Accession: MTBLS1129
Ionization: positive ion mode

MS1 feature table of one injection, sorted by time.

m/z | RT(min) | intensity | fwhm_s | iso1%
512.950 | 0.33 | 4.8e3 | 2 | -
252.884 | 0.33 | 4.1e3 | 1 | -
193.034 | 0.33 | 4.1e3 | 1 | -
424.900 | 0.33 | 4.0e3 | 2 | -
496.812 | 0.33 | 3.3e4 | 1 | -
646.764 | 0.33 | 2.8e4 | 1 | -
614.816 | 0.33 | 2.8e4 | 1 | -
578.774 | 0.33 | 2.6e4 | 1 | -
698.775 | 0.33 | 2.6e4 | 1 | -
358.836 | 0.33 | 2.5e4 | 1 | -
714.753 | 0.33 | 2.4e4 | 1 | -
480.837 | 0.33 | 2.4e4 | 1 | -
124.922 | 0.33 | 2.3e4 | 1 | -
782.738 | 0.33 | 2.1e4 | 1 | -
428.824 | 0.33 | 2.0e4 | 1 | -
512.784 | 0.33 | 1.9e4 | 1 | -
412.847 | 0.33 | 1.8e4 | 1 | -
530.854 | 0.33 | 1.8e4 | 1 | -
292.846 | 0.33 | 1.7e4 | 1 | -
326.886 | 0.33 | 1.7e4 | 1 | -
682.801 | 0.33 | 1.6e4 | 1 | -
446.889 | 0.33 | 1.5e4 | 2 | -
378.900 | 0.33 | 1.5e4 | 1 | -
798.714 | 0.33 | 1.5e4 | 1 | -
730.725 | 0.33 | 1.3e4 | 1 | -
598.841 | 0.33 | 1.3e4 | 2 | -
662.738 | 0.33 | 1.3e4 | 1 | -
564.799 | 0.33 | 1.2e4 | 1 | -
526.927 | 0.33 | 1.2e4 | 1 | -
750.793 | 0.33 | 1.1e4 | 1 | -
834.751 | 0.33 | 1.0e4 | 1 | -
106.949 | 0.33 | 1.0e4 | 2 | -
648.764 | 0.33 | 1.0e4 | 1 | -
632.786 | 0.33 | 1.0e4 | 1 | -
580.774 | 0.33 | 9.3e3 | 1 | -
610.888 | 0.33 | 9.3e3 | 1 | -
367.964 | 0.33 | 9.0e3 | 1 | -
396.876 | 0.33 | 7.8e3 | 1 | -
376.973 | 0.33 | 7.1e3 | 1 | -
306.988 | 0.33 | 6.8e3 | 2 | -
371.032 | 0.33 | 6.7e3 | 1 | -
351.991 | 0.33 | 4.5e3 | 1 | -
590.970 | 0.33 | 3.6e3 | 1 | -
387.008 | 0.34 | 1.4e4 | 1 | -
459.859 | 0.34 | 9.0e3 | 1 | -
233.987 | 0.34 | 4.9e3 | 1 | -
179.090 | 0.34 | 3.7e3 | 2 | -
212.850 | 0.34 | 2.7e4 | 2 | -
213.074 | 0.34 | 1.6e4 | 2 | -
241.919 | 0.34 | 9.8e3 | 1 | -
197.101 | 0.34 | 5.6e3 | 2 | -
214.849 | 0.34 | 5.4e3 | 1 | -
196.877 | 0.35 | 3.2e4 | 1 | -
180.903 | 0.35 | 1.5e4 | 2 | -
217.937 | 0.35 | 1.2e4 | 2 | -
203.931 | 0.35 | 8.7e3 | 2 | -
245.955 | 0.35 | 4.7e3 | 1 | -
164.929 | 0.35 | 4.6e3 | 2 | -
156.884 | 0.35 | 4.4e3 | 2 | -
198.874 | 0.35 | 3.8e3 | 2 | -
110.071 | 0.35 | 2.4e4 | 2 | -
158.091 | 0.35 | 2.2e4 | 1 | -
399.146 | 0.35 | 1.8e4 | 1 | -
185.959 | 0.35 | 1.7e4 | 2 | -
169.985 | 0.35 | 1.6e4 | 1 | -
137.070 | 0.35 | 1.1e4 | 2 | -
189.135 | 0.35 | 9.0e3 | 1 | -
369.026 | 0.35 | 8.8e3 | 1 | -
484.895 | 0.35 | 8.1e3 | 2 | -
162.953 | 0.35 | 7.3e3 | 1 | -
140.067 | 0.35 | 7.0e3 | 1 | -
164.008 | 0.35 | 6.7e3 | 2 | -
337.897 | 0.35 | 6.6e3 | 2 | -
353.053 | 0.35 | 6.3e3 | 1 | -
170.092 | 0.35 | 6.2e3 | 1 | -
246.180 | 0.35 | 4.8e3 | 2 | -
157.107 | 0.35 | 4.3e3 | 2 | -
151.048 | 0.35 | 4.3e3 | 2 | -
290.145 | 0.35 | 3.8e3 | 1 | -
298.992 | 0.36 | 1.3e4 | 3 | -
316.995 | 0.36 | 9.7e3 | 7 | -
305.918 | 0.36 | 8.8e3 | 1 | -
320.976 | 0.36 | 8.0e3 | 2 | -
124.998 | 0.36 | 6.3e3 | 1 | -
336.950 | 0.36 | 5.1e3 | 2 | -
304.998 | 0.36 | 4.7e3 | 2 | -
329.088 | 0.36 | 4.0e3 | 2 | -
425.880 | 0.36 | 3.9e3 | 1 | -
254.017 | 0.36 | 3.9e3 | 1 | -
402.968 | 0.36 | 3.8e3 | 1 | -
219.047 | 0.36 | 2.9e4 | 2 | -
511.099 | 0.36 | 2.6e4 | 2 | 16
527.074 | 0.36 | 2.0e4 | 2 | 16
381.082 | 0.36 | 1.8e4 | 3 | 16
84.043 | 0.36 | 1.7e4 | 2 | -
221.187 | 0.36 | 1.5e4 | 2 | -
126.022 | 0.36 | 1.3e4 | 2 | -
241.029 | 0.36 | 9.1e3 | 3 | -
549.055 | 0.36 | 7.1e3 | 2 | -
102.054 | 0.36 | 7.0e3 | 1 | -
253.007 | 0.36 | 4.6e3 | 2 | -
533.080 | 0.36 | 4.5e3 | 2 | -
192.024 | 0.36 | 4.3e3 | 2 | -
414.814 | 0.36 | 3.8e3 | 2 | -
565.026 | 0.36 | 3.7e3 | 2 | -
414.975 | 0.36 | 3.6e3 | 6 | -
365.107 | 0.37 | 1.6e4 | 2 | -
235.166 | 0.37 | 1.3e4 | 1 | -
221.184 | 0.37 | 1.2e4 | 2 | -
344.086 | 0.37 | 1.1e4 | 3 | -
80.973 | 0.37 | 4.4e3 | 2 | -
340.020 | 0.37 | 4.3e3 | 3 | -
114.065 | 0.37 | 2.1e4 | 2 | -
112.999 | 0.37 | 2.0e4 | 2 | -
249.155 | 0.37 | 8.2e3 | 2 | -
129.064 | 0.37 | 7.8e3 | 2 | -
283.985 | 0.37 | 4.8e3 | 5 | -
487.034 | 0.38 | 2.1e4 | 1 | -
171.148 | 0.38 | 1.4e4 | 2 | -
332.096 | 0.38 | 1.3e4 | 2 | -
274.093 | 0.38 | 1.1e4 | 2 | -
471.062 | 0.38 | 9.0e3 | 2 | -
503.006 | 0.38 | 8.8e3 | 2 | -
138.055 | 0.38 | 6.7e3 | 3 | -
509.015 | 0.38 | 5.0e3 | 1 | -
524.987 | 0.38 | 4.8e3 | 1 | -
320.229 | 0.38 | 3.6e3 | 2 | -
298.054 | 0.38 | 2.9e4 | 2 | -
244.078 | 0.38 | 1.8e4 | 2 | -
427.306 | 0.38 | 1.2e4 | 1 | -
260.053 | 0.38 | 8.4e3 | 3 | -
563.020 | 0.38 | 7.0e3 | 2 | -
352.064 | 0.38 | 5.0e3 | 2 | -
145.103 | 0.39 | 3.4e4 | 1 | -
705.190 | 0.39 | 2.1e4 | 2 | -
689.215 | 0.39 | 1.9e4 | 2 | 22
362.016 | 0.39 | 1.2e4 | 2 | -
324.059 | 0.39 | 1.2e4 | 2 | -
228.978 | 0.39 | 9.5e3 | 3 | -
308.093 | 0.39 | 9.0e3 | 3 | -
230.094 | 0.39 | 8.3e3 | 1 | -
102.090 | 0.39 | 7.8e3 | 1 | -
314.081 | 0.39 | 7.1e3 | 2 | -
317.193 | 0.39 | 5.9e3 | 2 | -
233.024 | 0.39 | 5.6e3 | 4 | -
333.140 | 0.39 | 4.6e3 | 1 | -
329.194 | 0.39 | 4.6e3 | 3 | -
369.251 | 0.39 | 4.5e3 | 2 | 29
261.180 | 0.39 | 4.1e3 | 2 | -
851.265 | 0.39 | 4.0e3 | 1 | -
375.223 | 0.39 | 3.9e3 | 2 | -
136.061 | 0.40 | 3.2e4 | 2 | -
188.127 | 0.40 | 1.9e4 | 2 | -
263.015 | 0.40 | 1.8e4 | 3 | -
112.050 | 0.40 | 1.4e4 | 2 | -
364.067 | 0.40 | 1.2e4 | 2 | -
176.037 | 0.40 | 1.1e4 | 2 | -
346.041 | 0.40 | 1.1e4 | 2 | -
247.202 | 0.40 | 9.5e3 | 2 | -
361.183 | 0.40 | 9.4e3 | 2 | -
152.056 | 0.40 | 8.4e3 | 2 | -
484.119 | 0.40 | 7.8e3 | 1 | -
327.067 | 0.40 | 7.7e3 | 2 | -
386.026 | 0.40 | 7.6e3 | 1 | -
238.039 | 0.40 | 7.5e3 | 2 | -
360.225 | 0.40 | 7.1e3 | 1 | -
123.054 | 0.40 | 7.0e3 | 2 | -
347.028 | 0.40 | 6.0e3 | 2 | -
517.262 | 0.40 | 5.8e3 | 1 | -
306.128 | 0.40 | 5.7e3 | 2 | -
272.173 | 0.40 | 5.4e3 | 2 | -
499.120 | 0.40 | 4.4e3 | 2 | -
402.021 | 0.40 | 3.9e3 | 2 | -
100.076 | 0.40 | 3.8e3 | 2 | -
560.285 | 0.40 | 3.8e3 | 1 | -
192.159 | 0.40 | 1.1e4 | 2 | -
186.110 | 0.40 | 9.5e3 | 2 | -
172.132 | 0.40 | 8.1e3 | 2 | -
275.936 | 0.40 | 7.8e3 | 5 | -
139.048 | 0.40 | 5.9e3 | 2 | -
234.908 | 0.40 | 5.6e3 | 5 | -
194.046 | 0.40 | 4.5e3 | 2 | -
101.058 | 0.40 | 4.0e3 | 1 | -
332.883 | 0.40 | 3.7e3 | 3 | -
207.985 | 0.41 | 4.4e3 | 6 | -
173.091 | 0.41 | 4.0e3 | 2 | -
279.092 | 0.41 | 7.1e3 | 8 | -
368.930 | 0.41 | 4.7e3 | 6 | -
203.052 | 0.42 | 2.0e4 | 4 | -
193.930 | 0.42 | 9.1e3 | 9 | -
161.979 | 0.42 | 8.9e3 | 8 | 19
406.876 | 0.42 | 5.3e3 | 5 | -
292.933 | 0.42 | 3.8e3 | 6 | -
292.199 | 0.42 | 9.5e3 | 3 | 14
179.990 | 0.42 | 4.9e3 | 10 | -
261.057 | 0.42 | 4.1e3 | 4 | -
270.952 | 0.43 | 2.0e4 | 6 | -
353.040 | 0.43 | 5.6e3 | 6 | -
177.024 | 0.43 | 3.7e3 | 6 | -
136.930 | 0.43 | 2.6e4 | 9 | -
130.526 | 0.43 | 4.0e3 | 8 | -
257.148 | 0.44 | 6.9e3 | 6 | -
139.531 | 0.44 | 3.8e3 | 9 | -
204.997 | 0.44 | 5.4e3 | 8 | -
195.968 | 0.45 | 2.0e4 | 10 | -
236.073 | 0.45 | 1.5e4 | 3 | -
223.965 | 0.46 | 5.2e3 | 3 | -
218.151 | 0.46 | 5.7e3 | 11 | -
218.983 | 0.47 | 1.9e4 | 8 | -
306.998 | 0.47 | 1.5e4 | 5 | -
442.921 | 0.47 | 4.1e3 | 5 | -
172.975 | 0.48 | 1.3e4 | 6 | -
232.013 | 0.48 | 1.1e4 | 2 | -
124.038 | 0.48 | 4.6e3 | 3 | -
128.949 | 0.49 | 1.6e4 | 8 | -
167.012 | 0.50 | 6.6e3 | 7 | -
123.039 | 0.50 | 4.6e3 | 6 | -
176.037 | 0.51 | 4.2e3 | 5 | -
156.041 | 0.51 | 1.9e4 | 10 | -
160.985 | 0.51 | 4.0e3 | 5 | -
112.005 | 0.51 | 4.0e3 | 6 | -
128.019 | 0.52 | 1.1e4 | 6 | -
159.968 | 0.52 | 6.4e3 | 5 | -
146.027 | 0.52 | 4.1e3 | 3 | -
88.953 | 0.52 | 2.7e4 | 2 | -
141.001 | 0.52 | 2.1e4 | 1 | -
151.034 | 0.52 | 1.1e4 | 2 | -
77.036 | 0.52 | 9.6e3 | 2 | -
300.049 | 0.52 | 5.6e3 | 2 | -
132.903 | 0.52 | 3.5e3 | 4 | -
160.133 | 0.53 | 1.4e4 | 2 | -
277.103 | 0.53 | 1.2e4 | 2 | -
154.989 | 0.53 | 5.2e3 | 7 | -
188.127 | 0.53 | 3.8e3 | 3 | -
182.985 | 0.53 | 3.7e3 | 7 | -
202.039 | 0.53 | 9.8e3 | 2 | -
140.068 | 0.53 | 9.4e3 | 11 | -
136.061 | 0.54 | 2.4e4 | 2 | -
196.986 | 0.54 | 1.5e4 | 2 | -
427.090 | 0.54 | 4.2e3 | 3 | -
186.112 | 0.54 | 1.9e4 | 1 | -
349.069 | 0.54 | 1.8e4 | 2 | -
112.050 | 0.54 | 1.7e4 | 2 | -
139.049 | 0.54 | 1.6e4 | 1 | -
368.990 | 0.54 | 7.5e3 | 2 | -
172.134 | 0.54 | 6.4e3 | 1 | -
484.116 | 0.54 | 5.6e3 | 2 | -
210.017 | 0.54 | 5.6e3 | 1 | -
370.051 | 0.54 | 4.7e3 | 1 | -
346.036 | 0.54 | 4.3e3 | 3 | -
331.044 | 0.54 | 4.3e3 | 1 | -
362.010 | 0.54 | 4.1e3 | 3 | -
334.123 | 0.54 | 3.8e3 | 3 | -
192.159 | 0.55 | 8.8e3 | 2 | -
324.058 | 0.55 | 8.2e3 | 2 | -
277.032 | 0.55 | 6.9e3 | 2 | -
387.003 | 0.55 | 4.4e3 | 2 | -
161.011 | 0.55 | 3.6e3 | 2 | -
110.012 | 0.55 | 3.5e4 | 2 | -
113.964 | 0.55 | 3.4e4 | 163 | 7
226.961 | 0.55 | 3.2e4 | 3 | 3
110.976 | 0.55 | 2.6e4 | 3 | -
188.024 | 0.55 | 2.6e4 | 3 | -
309.049 | 0.55 | 1.9e4 | 2 | 8
236.070 | 0.55 | 1.8e4 | 10 | -
203.042 | 0.55 | 1.5e4 | 2 | -
173.011 | 0.55 | 8.8e3 | 2 | -
154.035 | 0.55 | 8.2e3 | 3 | -
316.989 | 0.55 | 7.1e3 | 3 | -
260.043 | 0.55 | 6.3e3 | 3 | -
267.979 | 0.55 | 5.0e3 | 2 | -
160.018 | 0.55 | 4.9e3 | 1 | -
180.543 | 0.55 | 4.8e3 | 3 | -
293.071 | 0.55 | 4.2e3 | 2 | -
353.013 | 0.55 | 4.0e3 | 3 | -
152.003 | 0.56 | 3.1e4 | 2 | -
170.012 | 0.56 | 3.0e4 | 3 | 5
136.024 | 0.56 | 1.9e4 | 2 | -
119.018 | 0.56 | 1.6e4 | 1 | -
260.047 | 0.56 | 6.2e3 | 3 | -
244.968 | 0.56 | 5.7e3 | 2 | -
249.046 | 0.56 | 5.4e3 | 4 | -
183.007 | 0.56 | 5.4e3 | 2 | -
290.136 | 0.56 | 5.2e3 | 2 | -
146.997 | 0.56 | 5.1e3 | 3 | -
174.004 | 0.56 | 4.9e3 | 2 | -
365.008 | 0.56 | 4.5e3 | 2 | -
185.028 | 0.56 | 4.5e3 | 3 | -
459.008 | 0.56 | 4.0e3 | 2 | -
211.036 | 0.56 | 3.5e3 | 3 | -
346.997 | 0.56 | 2.1e4 | 3 | -
393.002 | 0.56 | 7.6e3 | 3 | -
158.504 | 0.56 | 6.3e3 | 3 | -
206.033 | 0.56 | 5.9e3 | 3 | -
354.938 | 0.56 | 3.9e3 | 3 | -
134.117 | 0.57 | 1.3e4 | 3 | -
128.107 | 0.57 | 1.2e4 | 2 | 13
167.510 | 0.57 | 5.1e3 | 3 | -
377.025 | 0.57 | 4.4e3 | 2 | -
148.044 | 0.57 | 4.1e3 | 2 | -
302.970 | 0.57 | 9.3e3 | 3 | -
96.044 | 0.57 | 6.3e3 | 2 | -
135.028 | 0.58 | 4.6e3 | 3 | -
265.023 | 0.59 | 2.9e4 | 4 | -
324.044 | 0.59 | 1.1e4 | 2 | 15
308.087 | 0.59 | 3.9e3 | 15 | -
206.021 | 0.60 | 5.0e3 | 2 | -
401.062 | 0.60 | 5.0e3 | 3 | -
283.034 | 0.60 | 3.9e3 | 5 | -
110.034 | 0.60 | 3.3e4 | 2 | -
193.003 | 0.60 | 2.5e4 | 3 | -
357.036 | 0.60 | 2.4e4 | 2 | 23
272.967 | 0.60 | 2.3e4 | 3 | -
205.021 | 0.60 | 2.2e4 | 3 | -
374.027 | 0.60 | 2.1e4 | 2 | -
409.002 | 0.60 | 1.7e4 | 2 | 12
311.031 | 0.60 | 1.7e4 | 2 | 11
295.064 | 0.60 | 1.1e4 | 3 | 13
117.519 | 0.60 | 1.1e4 | 3 | -
156.019 | 0.60 | 9.9e3 | 2 | -
120.019 | 0.60 | 8.1e3 | 3 | -
239.009 | 0.60 | 7.0e3 | 4 | -
288.028 | 0.60 | 5.6e3 | 2 | 24
292.001 | 0.60 | 4.6e3 | 3 | 25
341.056 | 0.60 | 4.4e3 | 2 | 35
94.040 | 0.60 | 4.4e3 | 3 | -
87.999 | 0.60 | 4.0e3 | 3 | -
290.977 | 0.60 | 3.6e3 | 2 | -
237.989 | 0.61 | 2.0e4 | 3 | -
236.970 | 0.61 | 9.1e3 | 2 | -
108.513 | 0.61 | 7.7e3 | 3 | -
216.017 | 0.61 | 5.1e3 | 2 | -
126.525 | 0.61 | 3.8e3 | 3 | -
327.001 | 0.61 | 3.6e3 | 2 | -
97.007 | 0.61 | 3.5e3 | 1 | -
255.997 | 0.61 | 4.1e3 | 3 | -
231.098 | 0.62 | 3.7e3 | 4 | -
347.022 | 0.62 | 3.8e3 | 3 | -
128.951 | 0.63 | 1.9e4 | 315 | -
404.016 | 0.64 | 4.3e3 | 7 | -
229.155 | 0.64 | 1.2e4 | 3 | 11
229.152 | 0.65 | 1.2e4 | 3 | 11
182.985 | 0.65 | 4.1e3 | 13 | -
112.978 | 0.66 | 4.2e3 | 9 | -
247.041 | 0.66 | 4.2e3 | 4 | -
282.119 | 0.67 | 1.6e4 | 3 | 12
150.077 | 0.67 | 4.8e3 | 3 | -
250.025 | 0.68 | 6.0e3 | 2 | -
125.517 | 0.68 | 4.7e3 | 3 | -
278.020 | 0.68 | 6.0e3 | 4 | -
288.962 | 0.68 | 5.8e3 | 3 | -
269.529 | 0.68 | 4.6e3 | 2 | -
296.030 | 0.68 | 4.2e3 | 4 | -
320.944 | 0.68 | 3.6e3 | 5 | -
136.014 | 0.69 | 2.6e4 | 3 | -
130.050 | 0.69 | 2.0e4 | 4 | -
273.038 | 0.69 | 6.3e3 | 3 | -
158.154 | 0.69 | 4.8e3 | 4 | -
167.996 | 0.69 | 3.7e3 | 3 | -
172.013 | 0.69 | 3.7e3 | 2 | -
232.013 | 0.70 | 1.0e4 | 4 | -
202.517 | 0.70 | 4.4e3 | 6 | -
307.583 | 0.70 | 4.0e3 | 6 | 20
241.156 | 0.71 | 9.8e3 | 5 | -
223.032 | 0.71 | 5.9e3 | 5 | 18
198.025 | 0.71 | 3.6e3 | 5 | -
165.047 | 0.75 | 5.8e3 | 11 | 18
203.034 | 0.76 | 6.4e3 | 9 | -
176.555 | 0.77 | 4.1e3 | 11 | -
139.987 | 0.78 | 4.9e3 | 8 | -
257.979 | 0.79 | 4.7e3 | 3 | -
118.122 | 0.79 | 6.6e3 | 7 | -
218.977 | 0.79 | 5.5e3 | 3 | -
232.927 | 0.80 | 4.4e3 | 8 | -
206.048 | 0.81 | 1.6e4 | 5 | 8
181.026 | 0.82 | 1.5e4 | 4 | -
257.975 | 0.82 | 3.7e3 | 3 | -
278.573 | 0.83 | 5.0e3 | 7 | 15
203.007 | 0.83 | 2.5e4 | 4 | -
264.048 | 0.83 | 3.7e3 | 4 | -
113.034 | 0.84 | 2.0e4 | 5 | -
346.019 | 0.84 | 6.5e3 | 6 | -
380.996 | 0.84 | 4.9e3 | 7 | -
412.979 | 0.84 | 3.6e3 | 4 | -
171.535 | 0.84 | 1.6e4 | 6 | 4
162.529 | 0.84 | 1.1e4 | 6 | -
364.064 | 0.84 | 6.9e3 | 10 | -
347.039 | 0.84 | 5.9e3 | 6 | -
192.008 | 0.84 | 5.2e3 | 6 | -
196.986 | 0.84 | 4.9e3 | 6 | -
313.052 | 0.85 | 1.0e4 | 6 | 23
464.095 | 0.85 | 5.9e3 | 3 | 25
210.018 | 0.85 | 4.9e3 | 6 | -
241.153 | 0.85 | 3.9e3 | 4 | -
213.124 | 0.85 | 3.9e3 | 4 | -
268.060 | 0.86 | 6.7e3 | 3 | -
204.061 | 0.86 | 9.5e3 | 4 | -
95.049 | 0.87 | 3.1e4 | 4 | 6
118.064 | 0.87 | 8.8e3 | 3 | -
317.997 | 0.87 | 8.2e3 | 4 | 16
